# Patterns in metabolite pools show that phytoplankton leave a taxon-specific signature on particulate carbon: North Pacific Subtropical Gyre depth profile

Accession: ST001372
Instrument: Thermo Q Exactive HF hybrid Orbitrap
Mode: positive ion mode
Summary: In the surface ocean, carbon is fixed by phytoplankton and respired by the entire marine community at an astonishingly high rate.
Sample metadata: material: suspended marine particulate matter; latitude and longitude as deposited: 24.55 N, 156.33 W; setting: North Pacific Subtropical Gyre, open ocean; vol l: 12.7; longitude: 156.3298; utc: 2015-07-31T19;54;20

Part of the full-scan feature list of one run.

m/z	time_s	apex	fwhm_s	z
162.998	48	7.6e5	2	-
246.964	48	7.5e5	2	-
353.056	49	7.2e6	2	1
375.038	49	3.4e6	2	1
348.071	49	3.2e6	2	1
229.043	49	1.7e6	2	2
370.053	49	1.6e6	2	1
152.071	49	9.4e5	3	-
226.550	49	7.9e5	2	2
237.032	49	7.8e5	2	-
155.082	49	7.8e6	3	1
144.102	49	5.6e6	3	1
141.066	50	8.5e5	3	-
124.042	50	2.4e6	3	-
101.071	50	2.1e6	7	-
131.082	50	1.9e6	4	-
126.103	50	1.3e6	6	1
103.087	50	8.5e5	7	-
98.072	50	8.1e5	6	-
138.055	51	1.6e7	4	1
130.098	51	9.4e5	2	-
110.020	51	1.1e6	6	-
176.128	53	8.0e5	3	1
157.097	53	1.4e6	5	1
152.071	53	8.4e5	2	-
170.118	53	1.9e6	2	1
141.001	53	1.6e6	150	1
214.090	54	6.6e7	171	1
95.050	54	6.3e6	5	1
158.027	54	2.3e6	155	-
193.090	54	8.6e6	2	1
171.084	54	6.8e6	2	1
153.074	54	5.0e6	2	1
166.086	54	3.8e6	2	1
160.133	54	2.4e6	2	1
112.051	54	1.9e6	1	-
131.071	54	1.5e6	1	-
204.123	54	1.5e6	2	1
228.135	54	1.3e6	1	-
124.040	54	6.0e6	1	1
158.154	54	6.0e6	2	1
132.102	54	5.0e6	2	1
139.050	54	1.6e6	2	-
158.118	54	1.0e6	2	-
242.150	54	9.9e5	2	-
258.145	55	8.5e5	2	1
163.123	55	7.2e5	2	-
136.062	55	1.3e7	1	1
202.180	55	7.5e5	2	-
152.057	55	6.1e7	2	1
173.079	55	3.3e7	2	1
174.039	55	7.0e6	2	1
231.084	55	1.6e6	3	1
196.155	55	1.0e6	2	-
196.021	55	9.2e5	2	-
153.041	55	7.8e5	2	-
151.097	56	1.9e6	2	1
153.054	56	1.1e6	2	-
233.100	57	5.4e6	2	1
215.090	57	1.6e6	3	-
123.056	57	1.1e6	2	-
416.178	57	9.5e5	2	1
125.038	58	2.3e6	12	-
94.547	58	7.8e5	15	-
180.102	58	9.6e6	2	1
164.067	58	4.2e6	16	1
182.033	58	1.4e6	14	-
123.044	58	7.4e5	2	-
182.081	59	9.1e6	2	1
136.076	59	1.8e6	2	1
165.055	59	1.5e6	2	1
94.046	60	8.7e6	18	-
124.041	60	1.9e6	11	1
95.044	60	1.5e6	17	-
94.546	60	1.2e6	15	-
218.139	60	8.3e5	2	1
121.040	62	2.0e6	2	1
139.050	62	1.9e6	2	1
151.097	62	1.0e6	1	-
127.039	62	9.6e5	1	-
291.070	62	9.7e5	2	1
269.088	62	7.2e5	2	-
268.104	63	9.7e6	2	1
136.062	63	1.5e6	3	1
231.084	63	7.5e5	3	1
129.563	64	7.5e5	2	-
217.105	64	1.8e8	3	1
195.123	64	2.9e7	2	1
240.181	64	1.1e7	3	1
192.062	64	2.0e6	16	1
233.079	64	1.9e6	2	1
212.149	64	1.6e6	2	1
111.040	64	8.7e5	11	-
137.046	64	2.7e6	3	1
157.084	66	1.7e6	3	1
153.074	66	1.0e6	2	1
116.071	66	1.4e7	2	1
95.050	66	6.1e6	12	-
391.285	66	1.4e6	292	-
146.030	66	1.2e6	2	1
